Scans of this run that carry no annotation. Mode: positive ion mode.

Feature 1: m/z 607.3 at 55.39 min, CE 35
    mz:363.2; intensity:10
    mz:393.2; intensity:13
    mz:394.5; intensity:7
    mz:395.2; intensity:100
    mz:396.2; intensity:24

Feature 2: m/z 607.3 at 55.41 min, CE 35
    mz:363.2; intensity:10
    mz:393.3; intensity:13
    mz:395.2; intensity:100
    mz:396.2; intensity:23

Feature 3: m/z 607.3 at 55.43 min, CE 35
    mz:363.1; intensity:10
    mz:393.2; intensity:12
    mz:394.5; intensity:7
    mz:395.2; intensity:100
    mz:396.2; intensity:24

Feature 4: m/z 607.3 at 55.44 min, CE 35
    mz:363.2; intensity:9
    mz:393.3; intensity:12
    mz:395.2; intensity:100
    mz:396.2; intensity:22

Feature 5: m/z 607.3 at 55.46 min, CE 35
    mz:363.2; intensity:10
    mz:393.2; intensity:12
    mz:395.2; intensity:100
    mz:396.2; intensity:23

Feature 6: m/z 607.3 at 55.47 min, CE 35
    mz:363.2; intensity:11
    mz:393.2; intensity:12
    mz:395.1; intensity:100
    mz:396.2; intensity:21

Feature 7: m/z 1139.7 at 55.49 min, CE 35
    mz:1053.4; intensity:4
    mz:1081.6; intensity:100
    mz:1082.6; intensity:61
    mz:1121.6; intensity:37
    mz:1122.6; intensity:25

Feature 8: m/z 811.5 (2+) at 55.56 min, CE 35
    mz:666.0; intensity:11
    mz:680.1; intensity:48
    mz:681.0; intensity:11
    mz:722.4; intensity:6
    mz:723.0; intensity:4
    mz:736.5; intensity:100
    mz:737.5; intensity:25
    mz:788.1; intensity:17
    mz:789.1; intensity:5
    mz:793.4; intensity:8
    mz:801.8; intensity:15
    mz:1065.5; intensity:6
    mz:1066.6; intensity:5
    mz:1164.5; intensity:14
    mz:1165.6; intensity:11
    mz:1221.6; intensity:5

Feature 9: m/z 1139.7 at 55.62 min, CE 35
    mz:1010.5; intensity:4
    mz:1081.6; intensity:100
    mz:1082.6; intensity:70
    mz:1083.6; intensity:10
    mz:1121.6; intensity:36
    mz:1122.6; intensity:32

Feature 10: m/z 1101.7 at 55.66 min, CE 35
    mz:339.1; intensity:4
    mz:485.5; intensity:13
    mz:486.4; intensity:10
    mz:504.6; intensity:5
    mz:607.2; intensity:8
    mz:647.1; intensity:28
    mz:664.7; intensity:5
    mz:665.4; intensity:100
    mz:666.4; intensity:20
    mz:875.5; intensity:5
    mz:892.5; intensity:10
    mz:970.6; intensity:6
    mz:971.5; intensity:5
    mz:1023.4; intensity:5
    mz:1043.4; intensity:20
    mz:1044.5; intensity:16
    mz:1083.5; intensity:26
    mz:1084.6; intensity:12

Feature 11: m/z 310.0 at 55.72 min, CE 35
    mz:175.1; intensity:5
    mz:177.0; intensity:5
    mz:202.0; intensity:11
    mz:203.2; intensity:5
    mz:204.0; intensity:17
    mz:208.0; intensity:6
    mz:209.2; intensity:7
    mz:210.2; intensity:5
    mz:211.0; intensity:4
    mz:244.0; intensity:37
    mz:245.1; intensity:21
    mz:246.1; intensity:64
    mz:247.0; intensity:13
    mz:266.8; intensity:5
    mz:267.9; intensity:48
    mz:281.0; intensity:12
    mz:282.0; intensity:100
    mz:283.1; intensity:10

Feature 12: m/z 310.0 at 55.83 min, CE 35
    mz:175.1; intensity:6
    mz:177.1; intensity:8
    mz:202.0; intensity:17
    mz:203.0; intensity:5
    mz:204.0; intensity:22
    mz:208.1; intensity:7
    mz:209.1; intensity:10
    mz:210.1; intensity:6
    mz:244.0; intensity:49
    mz:245.1; intensity:22
    mz:246.1; intensity:65
    mz:247.2; intensity:17
    mz:267.1; intensity:6
    mz:268.0; intensity:47
    mz:280.0; intensity:12
    mz:281.0; intensity:12
    mz:282.0; intensity:100
    mz:283.0; intensity:12

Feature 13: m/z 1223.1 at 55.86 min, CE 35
    mz:829.6; intensity:26
    mz:845.0; intensity:23
    mz:846.9; intensity:68
    mz:848.8; intensity:45
    mz:977.9; intensity:34
    mz:989.9; intensity:55
    mz:1090.0; intensity:54
    mz:1150.2; intensity:27
    mz:1164.7; intensity:26
    mz:1177.0; intensity:33
    mz:1178.7; intensity:27
    mz:1179.7; intensity:23
    mz:1190.6; intensity:30
    mz:1193.5; intensity:100
    mz:1194.5; intensity:32
    mz:1199.3; intensity:35
    mz:1200.0; intensity:28
    mz:1204.8; intensity:50

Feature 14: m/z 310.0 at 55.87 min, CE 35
    mz:175.0; intensity:13
    mz:177.1; intensity:9
    mz:202.0; intensity:36
    mz:204.0; intensity:24
    mz:208.1; intensity:12
    mz:209.1; intensity:17
    mz:210.1; intensity:6
    mz:244.1; intensity:99
    mz:245.2; intensity:34
    mz:246.1; intensity:71
    mz:247.2; intensity:19
    mz:265.9; intensity:22
    mz:267.1; intensity:7
    mz:267.9; intensity:46
    mz:280.0; intensity:61
    mz:281.2; intensity:18
    mz:282.0; intensity:100
    mz:283.0; intensity:12

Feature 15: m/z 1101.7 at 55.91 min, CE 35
    mz:485.4; intensity:15
    mz:647.2; intensity:28
    mz:664.8; intensity:7
    mz:665.4; intensity:100
    mz:666.5; intensity:61
    mz:712.7; intensity:7
    mz:834.3; intensity:15
    mz:859.2; intensity:8
    mz:892.4; intensity:13
    mz:906.4; intensity:10
    mz:959.7; intensity:24
    mz:1011.4; intensity:8
    mz:1041.1; intensity:8
    mz:1043.1; intensity:25
    mz:1044.8; intensity:6
    mz:1079.6; intensity:14
    mz:1083.6; intensity:39
    mz:1084.6; intensity:7

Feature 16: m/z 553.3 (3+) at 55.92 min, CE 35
    mz:425.9; intensity:27
    mz:451.3; intensity:20
    mz:456.9; intensity:15
    mz:490.0; intensity:13
    mz:527.6; intensity:13
    mz:533.7; intensity:23
    mz:541.8; intensity:40
    mz:575.4; intensity:45
    mz:621.8; intensity:24
    mz:632.0; intensity:46
    mz:633.0; intensity:19
    mz:676.5; intensity:30
    mz:681.5; intensity:13
    mz:690.5; intensity:100
    mz:691.4; intensity:21
    mz:701.5; intensity:22
    mz:733.0; intensity:30
    mz:747.0; intensity:20

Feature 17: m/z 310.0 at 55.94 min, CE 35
    mz:174.9; intensity:5
    mz:177.1; intensity:7
    mz:202.1; intensity:14
    mz:204.0; intensity:24
    mz:208.1; intensity:8
    mz:209.1; intensity:7
    mz:210.2; intensity:6
    mz:211.2; intensity:5
    mz:244.0; intensity:37
    mz:245.0; intensity:21
    mz:246.0; intensity:72
    mz:247.0; intensity:21
    mz:267.0; intensity:6
    mz:268.0; intensity:43
    mz:280.0; intensity:6
    mz:281.1; intensity:21
    mz:282.0; intensity:100
    mz:283.0; intensity:11

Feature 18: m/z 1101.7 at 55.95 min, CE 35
    mz:423.0; intensity:5
    mz:485.5; intensity:10
    mz:486.2; intensity:6
    mz:537.3; intensity:5
    mz:598.6; intensity:7
    mz:607.3; intensity:14
    mz:647.3; intensity:16
    mz:648.4; intensity:5
    mz:665.3; intensity:100
    mz:666.4; intensity:29
    mz:745.6; intensity:7
    mz:858.9; intensity:5
    mz:892.4; intensity:8
    mz:1043.4; intensity:18
    mz:1044.7; intensity:7
    mz:1077.6; intensity:5
    mz:1083.6; intensity:34
    mz:1084.5; intensity:8

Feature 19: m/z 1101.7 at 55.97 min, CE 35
    mz:339.2; intensity:5
    mz:485.3; intensity:12
    mz:486.2; intensity:8
    mz:607.3; intensity:10
    mz:632.3; intensity:4
    mz:647.3; intensity:21
    mz:648.3; intensity:5
    mz:665.2; intensity:100
    mz:666.3; intensity:10
    mz:745.3; intensity:4
    mz:834.3; intensity:4
    mz:891.5; intensity:5
    mz:892.4; intensity:15
    mz:1043.4; intensity:39
    mz:1044.5; intensity:4
    mz:1083.5; intensity:28
    mz:1084.5; intensity:9

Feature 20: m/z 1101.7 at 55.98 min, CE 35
    mz:339.0; intensity:4
    mz:485.3; intensity:9
    mz:486.4; intensity:9
    mz:607.1; intensity:8
    mz:632.3; intensity:12
    mz:647.2; intensity:22
    mz:648.4; intensity:5
    mz:665.3; intensity:100
    mz:666.4; intensity:28
    mz:834.3; intensity:8
    mz:892.2; intensity:12
    mz:893.1; intensity:5
    mz:1043.3; intensity:31
    mz:1044.2; intensity:10
    mz:1083.5; intensity:26
    mz:1084.6; intensity:12

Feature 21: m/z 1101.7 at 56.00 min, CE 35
    mz:339.3; intensity:4
    mz:485.3; intensity:13
    mz:486.3; intensity:10
    mz:504.4; intensity:5
    mz:607.2; intensity:10
    mz:632.3; intensity:4
    mz:647.3; intensity:22
    mz:648.3; intensity:6
    mz:665.3; intensity:100
    mz:666.3; intensity:17
    mz:745.3; intensity:4
    mz:834.2; intensity:6
    mz:891.4; intensity:6
    mz:892.4; intensity:15
    mz:1043.3; intensity:35
    mz:1083.6; intensity:26
    mz:1084.5; intensity:10

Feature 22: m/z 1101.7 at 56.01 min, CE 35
    mz:339.2; intensity:6
    mz:485.3; intensity:15
    mz:486.2; intensity:11
    mz:536.0; intensity:4
    mz:607.3; intensity:11
    mz:647.3; intensity:23
    mz:648.3; intensity:8
    mz:665.2; intensity:100
    mz:666.3; intensity:32
    mz:892.3; intensity:13
    mz:893.5; intensity:5
    mz:1043.4; intensity:36
    mz:1044.4; intensity:8
    mz:1083.6; intensity:28
    mz:1084.6; intensity:12

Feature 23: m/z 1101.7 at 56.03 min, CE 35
    mz:339.1; intensity:6
    mz:485.3; intensity:13
    mz:486.3; intensity:9
    mz:607.2; intensity:9
    mz:632.3; intensity:5
    mz:647.2; intensity:19
    mz:648.2; intensity:6
    mz:665.3; intensity:100
    mz:666.4; intensity:15
    mz:834.4; intensity:5
    mz:859.4; intensity:4
    mz:891.6; intensity:6
    mz:892.4; intensity:13
    mz:1043.4; intensity:37
    mz:1044.4; intensity:5
    mz:1083.5; intensity:25
    mz:1084.6; intensity:10

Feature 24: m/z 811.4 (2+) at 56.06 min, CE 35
    mz:665.8; intensity:9
    mz:666.6; intensity:9
    mz:680.1; intensity:67
    mz:681.2; intensity:15
    mz:722.5; intensity:17
    mz:723.5; intensity:8
    mz:736.3; intensity:100
    mz:737.0; intensity:84
    mz:737.9; intensity:11
    mz:788.1; intensity:25
    mz:793.1; intensity:8
    mz:801.7; intensity:19
    mz:802.5; intensity:8
    mz:1065.5; intensity:10
    mz:1164.5; intensity:21
    mz:1165.6; intensity:14
    mz:1166.5; intensity:7
    mz:1221.6; intensity:8

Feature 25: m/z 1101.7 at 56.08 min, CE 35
    mz:339.2; intensity:6
    mz:485.3; intensity:13
    mz:486.3; intensity:9
    mz:504.3; intensity:4
    mz:607.3; intensity:9
    mz:632.2; intensity:5
    mz:647.3; intensity:21
    mz:648.3; intensity:5
    mz:665.3; intensity:100
    mz:666.4; intensity:16
    mz:745.3; intensity:5
    mz:859.4; intensity:6
    mz:891.3; intensity:5
    mz:892.3; intensity:15
    mz:1043.4; intensity:38
    mz:1083.5; intensity:25
    mz:1084.6; intensity:10

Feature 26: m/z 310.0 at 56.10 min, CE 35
    mz:175.1; intensity:5
    mz:177.1; intensity:9
    mz:202.0; intensity:15
    mz:203.1; intensity:5
    mz:204.1; intensity:22
    mz:208.3; intensity:6
    mz:209.2; intensity:10
    mz:244.0; intensity:38
    mz:245.0; intensity:26
    mz:246.0; intensity:74
    mz:247.1; intensity:21
    mz:267.0; intensity:5
    mz:268.0; intensity:43
    mz:269.0; intensity:6
    mz:280.0; intensity:5
    mz:281.1; intensity:17
    mz:282.0; intensity:100
    mz:283.0; intensity:14

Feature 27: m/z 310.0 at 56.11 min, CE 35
    mz:175.1; intensity:6
    mz:177.2; intensity:8
    mz:202.0; intensity:14
    mz:204.0; intensity:24
    mz:208.1; intensity:6
    mz:209.1; intensity:12
    mz:210.2; intensity:4
    mz:244.1; intensity:35
    mz:245.1; intensity:22
    mz:246.1; intensity:72
    mz:247.1; intensity:17
    mz:267.2; intensity:6
    mz:267.9; intensity:42
    mz:269.0; intensity:5
    mz:279.9; intensity:5
    mz:281.0; intensity:12
    mz:282.0; intensity:100
    mz:283.2; intensity:12

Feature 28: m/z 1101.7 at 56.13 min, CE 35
    mz:339.2; intensity:5
    mz:485.2; intensity:9
    mz:486.4; intensity:11
    mz:607.3; intensity:9
    mz:632.2; intensity:5
    mz:647.2; intensity:26
    mz:648.4; intensity:6
    mz:665.2; intensity:100
    mz:666.4; intensity:19
    mz:891.4; intensity:5
    mz:892.4; intensity:12
    mz:1043.4; intensity:36
    mz:1044.6; intensity:5
    mz:1083.5; intensity:23
    mz:1084.7; intensity:13

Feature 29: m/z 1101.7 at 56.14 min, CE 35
    mz:339.3; intensity:6
    mz:485.3; intensity:14
    mz:486.2; intensity:11
    mz:504.2; intensity:5
    mz:607.2; intensity:10
    mz:647.3; intensity:20
    mz:648.3; intensity:6
    mz:665.2; intensity:100
    mz:666.3; intensity:18
    mz:834.4; intensity:5
    mz:891.3; intensity:5
    mz:892.3; intensity:14
    mz:1043.4; intensity:33
    mz:1044.5; intensity:6
    mz:1083.5; intensity:29
    mz:1084.6; intensity:9

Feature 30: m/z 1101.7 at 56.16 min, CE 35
    mz:339.2; intensity:5
    mz:485.3; intensity:13
    mz:486.2; intensity:9
    mz:504.2; intensity:5
    mz:607.2; intensity:10
    mz:647.2; intensity:21
    mz:648.3; intensity:6
    mz:665.3; intensity:100
    mz:666.3; intensity:15
    mz:834.4; intensity:4
    mz:891.5; intensity:8
    mz:892.4; intensity:14
    mz:1043.4; intensity:39
    mz:1083.6; intensity:24
    mz:1084.6; intensity:11

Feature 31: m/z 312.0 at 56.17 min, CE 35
    mz:177.1; intensity:11
    mz:202.1; intensity:11
    mz:204.0; intensity:33
    mz:209.1; intensity:12
    mz:210.1; intensity:9
    mz:211.1; intensity:9
    mz:244.1; intensity:27
    mz:245.1; intensity:10
    mz:246.0; intensity:100
    mz:247.1; intensity:38
    mz:248.1; intensity:23
    mz:268.0; intensity:25
    mz:269.0; intensity:9
    mz:270.0; intensity:25
    mz:282.0; intensity:85
    mz:283.1; intensity:24
    mz:284.0; intensity:62
    mz:285.1; intensity:8

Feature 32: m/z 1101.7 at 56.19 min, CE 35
    mz:339.2; intensity:5
    mz:485.2; intensity:12
    mz:486.2; intensity:9
    mz:504.4; intensity:4
    mz:607.4; intensity:8
    mz:647.2; intensity:17
    mz:648.3; intensity:6
    mz:665.3; intensity:100
    mz:666.3; intensity:22
    mz:745.2; intensity:5
    mz:891.3; intensity:4
    mz:892.3; intensity:11
    mz:893.3; intensity:4
    mz:1043.4; intensity:31
    mz:1044.6; intensity:10
    mz:1083.5; intensity:21
    mz:1084.7; intensity:11

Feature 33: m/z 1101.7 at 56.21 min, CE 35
    mz:339.2; intensity:5
    mz:485.3; intensity:15
    mz:486.3; intensity:8
    mz:607.3; intensity:11
    mz:632.3; intensity:6
    mz:647.3; intensity:23
    mz:648.4; intensity:4
    mz:665.3; intensity:100
    mz:666.4; intensity:19
    mz:834.3; intensity:5
    mz:891.3; intensity:5
    mz:892.3; intensity:17
    mz:1043.3; intensity:39
    mz:1044.6; intensity:4
    mz:1083.6; intensity:27
    mz:1084.6; intensity:11

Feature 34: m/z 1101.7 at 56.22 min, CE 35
    mz:339.2; intensity:5
    mz:485.3; intensity:13
    mz:486.2; intensity:9
    mz:504.1; intensity:5
    mz:607.3; intensity:10
    mz:632.2; intensity:5
    mz:647.3; intensity:17
    mz:648.3; intensity:5
    mz:665.3; intensity:100
    mz:666.3; intensity:24
    mz:745.2; intensity:4
    mz:834.3; intensity:6
    mz:891.5; intensity:7
    mz:892.4; intensity:11
    mz:1043.3; intensity:35
    mz:1044.4; intensity:6
    mz:1083.5; intensity:22
    mz:1084.6; intensity:11

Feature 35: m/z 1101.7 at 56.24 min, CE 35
    mz:339.1; intensity:6
    mz:485.2; intensity:10
    mz:486.2; intensity:11
    mz:607.3; intensity:8
    mz:647.2; intensity:20
    mz:648.3; intensity:6
    mz:665.3; intensity:100
    mz:666.3; intensity:24
    mz:745.3; intensity:5
    mz:859.4; intensity:5
    mz:892.3; intensity:15
    mz:1043.4; intensity:32
    mz:1044.5; intensity:9
    mz:1083.6; intensity:22
    mz:1084.6; intensity:10

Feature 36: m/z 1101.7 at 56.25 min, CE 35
    mz:339.1; intensity:5
    mz:485.3; intensity:11
    mz:486.3; intensity:9
    mz:536.1; intensity:4
    mz:607.3; intensity:9
    mz:647.3; intensity:23
    mz:648.3; intensity:7
    mz:665.2; intensity:100
    mz:666.4; intensity:24
    mz:834.3; intensity:4
    mz:859.3; intensity:4
    mz:891.3; intensity:4
    mz:892.3; intensity:15
    mz:1043.4; intensity:34
    mz:1044.4; intensity:7
    mz:1083.5; intensity:24
    mz:1084.5; intensity:11

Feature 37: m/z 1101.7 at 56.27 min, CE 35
    mz:339.2; intensity:5
    mz:485.3; intensity:13
    mz:486.2; intensity:8
    mz:607.4; intensity:11
    mz:632.4; intensity:5
    mz:647.3; intensity:22
    mz:648.4; intensity:5
    mz:665.3; intensity:100
    mz:666.4; intensity:17
    mz:859.5; intensity:4
    mz:891.6; intensity:6
    mz:892.4; intensity:13
    mz:1043.4; intensity:37
    mz:1083.6; intensity:25
    mz:1084.6; intensity:10

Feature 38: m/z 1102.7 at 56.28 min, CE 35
    mz:339.3; intensity:5
    mz:485.2; intensity:11
    mz:486.2; intensity:10
    mz:504.4; intensity:4
    mz:607.3; intensity:8
    mz:647.4; intensity:17
    mz:648.4; intensity:8
    mz:665.3; intensity:100
    mz:666.2; intensity:37
    mz:892.4; intensity:16
    mz:893.5; intensity:7
    mz:1043.4; intensity:33
    mz:1044.5; intensity:16
    mz:1083.6; intensity:24
    mz:1084.6; intensity:14
    mz:1085.6; intensity:5

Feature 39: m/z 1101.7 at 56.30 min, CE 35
    mz:339.2; intensity:6
    mz:485.3; intensity:14
    mz:486.2; intensity:8
    mz:514.2; intensity:4
    mz:607.3; intensity:10
    mz:647.3; intensity:19
    mz:648.4; intensity:7
    mz:665.3; intensity:100
    mz:666.3; intensity:19
    mz:745.3; intensity:4
    mz:891.3; intensity:5
    mz:892.4; intensity:13
    mz:1043.4; intensity:36
    mz:1044.5; intensity:5
    mz:1083.5; intensity:23
    mz:1084.6; intensity:12

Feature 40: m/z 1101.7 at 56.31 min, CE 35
    mz:339.2; intensity:5
    mz:485.3; intensity:11
    mz:486.3; intensity:10
    mz:504.3; intensity:5
    mz:607.3; intensity:9
    mz:632.3; intensity:5
    mz:647.3; intensity:23
    mz:648.4; intensity:5
    mz:665.3; intensity:100
    mz:666.3; intensity:17
    mz:834.3; intensity:4
    mz:859.3; intensity:4
    mz:891.7; intensity:7
    mz:892.4; intensity:13
    mz:1043.4; intensity:39
    mz:1044.6; intensity:4
    mz:1083.6; intensity:25
    mz:1084.6; intensity:11

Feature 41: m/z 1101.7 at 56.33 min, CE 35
    mz:339.2; intensity:5
    mz:485.3; intensity:11
    mz:486.2; intensity:8
    mz:504.1; intensity:4
    mz:607.3; intensity:11
    mz:647.3; intensity:21
    mz:648.3; intensity:4
    mz:665.3; intensity:100
    mz:666.3; intensity:13
    mz:859.4; intensity:4
    mz:891.7; intensity:6
    mz:892.5; intensity:13
    mz:1043.4; intensity:38
    mz:1044.6; intensity:4
    mz:1083.6; intensity:22
    mz:1084.7; intensity:10

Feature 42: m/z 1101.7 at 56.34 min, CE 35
    mz:339.2; intensity:6
    mz:485.3; intensity:15
    mz:486.3; intensity:10
    mz:504.2; intensity:5
    mz:607.3; intensity:9
    mz:632.4; intensity:5
    mz:647.3; intensity:21
    mz:648.3; intensity:6
    mz:665.3; intensity:100
    mz:666.2; intensity:17
    mz:859.2; intensity:5
    mz:891.6; intensity:7
    mz:892.4; intensity:14
    mz:1043.4; intensity:36
    mz:1083.5; intensity:25
    mz:1084.6; intensity:8

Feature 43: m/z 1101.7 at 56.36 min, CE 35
    mz:339.2; intensity:6
    mz:485.3; intensity:13
    mz:486.2; intensity:10
    mz:607.3; intensity:12
    mz:632.3; intensity:6
    mz:647.3; intensity:22
    mz:648.4; intensity:6
    mz:665.3; intensity:100
    mz:666.3; intensity:31
    mz:891.6; intensity:11
    mz:892.4; intensity:10
    mz:1043.4; intensity:30
    mz:1044.4; intensity:8
    mz:1083.6; intensity:21
    mz:1084.6; intensity:11

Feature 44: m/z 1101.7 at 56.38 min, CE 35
    mz:485.4; intensity:15
    mz:486.2; intensity:6
    mz:607.3; intensity:10
    mz:632.4; intensity:4
    mz:647.3; intensity:23
    mz:665.3; intensity:100
    mz:666.3; intensity:12
    mz:834.3; intensity:4
    mz:891.7; intensity:7
    mz:892.4; intensity:12
    mz:1043.4; intensity:37
    mz:1083.5; intensity:24
    mz:1084.6; intensity:11

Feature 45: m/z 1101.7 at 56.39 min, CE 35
    mz:485.3; intensity:14
    mz:486.3; intensity:10
    mz:504.3; intensity:5
    mz:607.2; intensity:12
    mz:632.2; intensity:4
    mz:647.2; intensity:21
    mz:648.3; intensity:7
    mz:665.3; intensity:100
    mz:666.3; intensity:21
    mz:834.5; intensity:5
    mz:891.6; intensity:6
    mz:892.3; intensity:16
    mz:1043.4; intensity:40
    mz:1044.5; intensity:4
    mz:1083.5; intensity:26
    mz:1084.6; intensity:13

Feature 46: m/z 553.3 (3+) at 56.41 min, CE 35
    mz:425.9; intensity:27
    mz:457.1; intensity:19
    mz:481.3; intensity:17
    mz:533.4; intensity:21
    mz:538.4; intensity:18
    mz:541.7; intensity:31
    mz:542.5; intensity:23
    mz:547.6; intensity:19
    mz:575.3; intensity:28
    mz:576.0; intensity:24
    mz:621.9; intensity:32
    mz:632.0; intensity:45
    mz:632.9; intensity:16
    mz:676.3; intensity:16
    mz:677.0; intensity:20
    mz:690.5; intensity:100
    mz:701.5; intensity:24
    mz:747.1; intensity:21

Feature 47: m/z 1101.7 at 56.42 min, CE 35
    mz:339.2; intensity:5
    mz:485.3; intensity:13
    mz:486.3; intensity:9
    mz:607.3; intensity:9
    mz:632.3; intensity:5
    mz:647.2; intensity:23
    mz:648.3; intensity:6
    mz:665.3; intensity:100
    mz:666.4; intensity:15
    mz:859.3; intensity:4
    mz:891.4; intensity:6
    mz:892.4; intensity:14
    mz:1043.4; intensity:35
    mz:1083.6; intensity:23
    mz:1084.6; intensity:8

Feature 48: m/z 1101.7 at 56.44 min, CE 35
    mz:339.3; intensity:6
    mz:485.3; intensity:12
    mz:486.2; intensity:9
    mz:607.2; intensity:16
    mz:632.5; intensity:4
    mz:647.4; intensity:24
    mz:648.5; intensity:8
    mz:665.3; intensity:100
    mz:666.3; intensity:35
    mz:745.4; intensity:4
    mz:834.6; intensity:5
    mz:859.6; intensity:6
    mz:891.3; intensity:10
    mz:892.4; intensity:18
    mz:1043.3; intensity:33
    mz:1044.4; intensity:10
    mz:1083.5; intensity:27
    mz:1084.4; intensity:9

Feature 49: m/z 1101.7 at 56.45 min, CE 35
    mz:339.1; intensity:4
    mz:485.2; intensity:13
    mz:486.2; intensity:9
    mz:504.2; intensity:5
    mz:607.3; intensity:8
    mz:632.3; intensity:5
    mz:647.2; intensity:22
    mz:648.2; intensity:6
    mz:665.2; intensity:100
    mz:666.2; intensity:17
    mz:834.3; intensity:4
    mz:859.3; intensity:5
    mz:891.5; intensity:7
    mz:892.4; intensity:15
    mz:1043.4; intensity:36
    mz:1083.6; intensity:28
    mz:1084.7; intensity:10

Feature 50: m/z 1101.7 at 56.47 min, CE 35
    mz:339.1; intensity:5
    mz:485.3; intensity:12
    mz:486.2; intensity:9
    mz:607.3; intensity:10
    mz:632.3; intensity:5
    mz:647.3; intensity:25
    mz:648.4; intensity:5
    mz:665.3; intensity:100
    mz:666.3; intensity:14
    mz:745.3; intensity:4
    mz:834.4; intensity:4
    mz:891.6; intensity:8
    mz:892.4; intensity:11
    mz:1043.4; intensity:41
    mz:1083.5; intensity:27
    mz:1084.5; intensity:9

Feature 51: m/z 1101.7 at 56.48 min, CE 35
    mz:339.2; intensity:5
    mz:485.2; intensity:12
    mz:486.3; intensity:11
    mz:607.3; intensity:10
    mz:647.3; intensity:22
    mz:648.2; intensity:4
    mz:665.3; intensity:100
    mz:666.3; intensity:14
    mz:745.3; intensity:4
    mz:834.4; intensity:5
    mz:859.5; intensity:4
    mz:891.5; intensity:7
    mz:892.4; intensity:12
    mz:1043.4; intensity:38
    mz:1083.6; intensity:27
    mz:1084.6; intensity:8

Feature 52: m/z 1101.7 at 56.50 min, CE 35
    mz:339.2; intensity:5
    mz:485.2; intensity:10
    mz:486.2; intensity:9
    mz:607.2; intensity:12
    mz:632.3; intensity:4
    mz:647.3; intensity:15
    mz:648.3; intensity:10
    mz:665.2; intensity:100
    mz:666.3; intensity:30
    mz:834.3; intensity:7
    mz:859.4; intensity:5
    mz:891.7; intensity:8
    mz:892.5; intensity:13
    mz:971.5; intensity:4
    mz:1043.6; intensity:33
    mz:1044.5; intensity:12
    mz:1083.6; intensity:33
    mz:1084.6; intensity:8

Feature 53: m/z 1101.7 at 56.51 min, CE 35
    mz:339.3; intensity:5
    mz:485.2; intensity:8
    mz:486.3; intensity:5
    mz:504.2; intensity:5
    mz:514.3; intensity:4
    mz:536.1; intensity:5
    mz:607.2; intensity:9
    mz:632.3; intensity:5
    mz:647.3; intensity:19
    mz:648.3; intensity:6
    mz:665.3; intensity:100
    mz:666.3; intensity:28
    mz:859.4; intensity:6
    mz:892.3; intensity:15
    mz:1043.4; intensity:38
    mz:1044.5; intensity:10
    mz:1083.6; intensity:20
    mz:1084.7; intensity:12

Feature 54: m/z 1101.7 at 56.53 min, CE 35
    mz:339.3; intensity:5
    mz:485.3; intensity:12
    mz:486.3; intensity:10
    mz:607.2; intensity:9
    mz:647.3; intensity:22
    mz:648.3; intensity:5
    mz:665.2; intensity:100
    mz:666.3; intensity:14
    mz:745.3; intensity:4
    mz:891.4; intensity:5
    mz:892.4; intensity:14
    mz:1043.4; intensity:41
    mz:1083.6; intensity:24
    mz:1084.6; intensity:10

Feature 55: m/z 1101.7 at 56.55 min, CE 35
    mz:339.2; intensity:6
    mz:485.2; intensity:15
    mz:486.2; intensity:11
    mz:504.3; intensity:5
    mz:607.3; intensity:10
    mz:647.3; intensity:21
    mz:648.4; intensity:6
    mz:665.2; intensity:100
    mz:666.3; intensity:13
    mz:834.4; intensity:5
    mz:891.6; intensity:6
    mz:892.4; intensity:10
    mz:1043.4; intensity:40
    mz:1083.5; intensity:25
    mz:1084.7; intensity:10

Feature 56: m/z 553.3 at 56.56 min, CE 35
    mz:426.0; intensity:78
    mz:451.3; intensity:67
    mz:457.1; intensity:87
    mz:460.7; intensity:34
    mz:466.3; intensity:28
    mz:468.1; intensity:43
    mz:481.0; intensity:52
    mz:488.9; intensity:28
    mz:490.0; intensity:41
    mz:504.5; intensity:28
    mz:518.5; intensity:30
    mz:519.6; intensity:37
    mz:527.7; intensity:41
    mz:529.5; intensity:52
    mz:533.6; intensity:92
    mz:538.2; intensity:46
    mz:539.0; intensity:30
    mz:541.8; intensity:100

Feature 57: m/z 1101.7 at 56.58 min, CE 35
    mz:339.3; intensity:5
    mz:485.3; intensity:13
    mz:486.3; intensity:9
    mz:504.2; intensity:4
    mz:607.3; intensity:9
    mz:632.3; intensity:5
    mz:647.3; intensity:22
    mz:648.3; intensity:5
    mz:665.3; intensity:100
    mz:666.3; intensity:17
    mz:834.4; intensity:5
    mz:892.3; intensity:14
    mz:1043.4; intensity:37
    mz:1044.4; intensity:4
    mz:1083.5; intensity:23
    mz:1084.6; intensity:9

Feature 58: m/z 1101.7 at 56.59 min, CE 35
    mz:339.3; intensity:4
    mz:485.3; intensity:13
    mz:486.3; intensity:10
    mz:504.4; intensity:4
    mz:607.4; intensity:9
    mz:632.2; intensity:4
    mz:647.3; intensity:23
    mz:648.3; intensity:5
    mz:665.3; intensity:100
    mz:666.3; intensity:14
    mz:891.3; intensity:6
    mz:892.3; intensity:16
    mz:1043.4; intensity:38
    mz:1083.6; intensity:23
    mz:1084.6; intensity:10

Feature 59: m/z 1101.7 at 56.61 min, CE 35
    mz:339.2; intensity:4
    mz:485.3; intensity:13
    mz:486.3; intensity:10
    mz:504.3; intensity:4
    mz:607.3; intensity:11
    mz:647.3; intensity:22
    mz:648.3; intensity:6
    mz:665.3; intensity:100
    mz:666.4; intensity:18
    mz:834.4; intensity:5
    mz:891.4; intensity:5
    mz:892.4; intensity:14
    mz:1043.5; intensity:34
    mz:1044.5; intensity:6
    mz:1083.5; intensity:20
    mz:1084.6; intensity:10

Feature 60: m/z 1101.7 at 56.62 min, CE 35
    mz:339.3; intensity:6
    mz:485.2; intensity:13
    mz:486.2; intensity:11
    mz:504.3; intensity:5
    mz:607.3; intensity:11
    mz:632.2; intensity:5
    mz:647.3; intensity:23
    mz:648.3; intensity:8
    mz:665.3; intensity:100
    mz:666.2; intensity:32
    mz:859.4; intensity:5
    mz:891.4; intensity:6
    mz:892.4; intensity:15
    mz:1043.4; intensity:36
    mz:1044.5; intensity:9
    mz:1083.6; intensity:21
    mz:1084.7; intensity:12

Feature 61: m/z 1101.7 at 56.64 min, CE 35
    mz:339.1; intensity:6
    mz:485.3; intensity:13
    mz:486.2; intensity:10
    mz:607.3; intensity:9
    mz:632.3; intensity:6
    mz:647.3; intensity:22
    mz:648.3; intensity:5
    mz:665.3; intensity:100
    mz:666.4; intensity:12
    mz:834.4; intensity:4
    mz:891.5; intensity:7
    mz:892.4; intensity:13
    mz:1043.4; intensity:39
    mz:1083.6; intensity:26
    mz:1084.7; intensity:9

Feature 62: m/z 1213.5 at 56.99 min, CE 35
    mz:609.3; intensity:86
    mz:610.2; intensity:30
    mz:865.2; intensity:26
    mz:1000.2; intensity:25
    mz:1001.5; intensity:39
    mz:1002.7; intensity:27
    mz:1016.5; intensity:32
    mz:1142.4; intensity:32
    mz:1165.3; intensity:31
    mz:1167.3; intensity:100
    mz:1175.4; intensity:29
    mz:1176.4; intensity:37
    mz:1179.6; intensity:31
    mz:1180.7; intensity:40
    mz:1183.7; intensity:27
    mz:1184.6; intensity:39
    mz:1188.1; intensity:56
    mz:1189.7; intensity:25

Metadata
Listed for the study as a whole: Arabidopsis thaliana, blank sample
Acquired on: LTQ-FT (Thermo Fisher Scientific)
Sample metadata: organism: Arabidopsis thaliana; ecotype: Col-0; tissue: leaf
Project: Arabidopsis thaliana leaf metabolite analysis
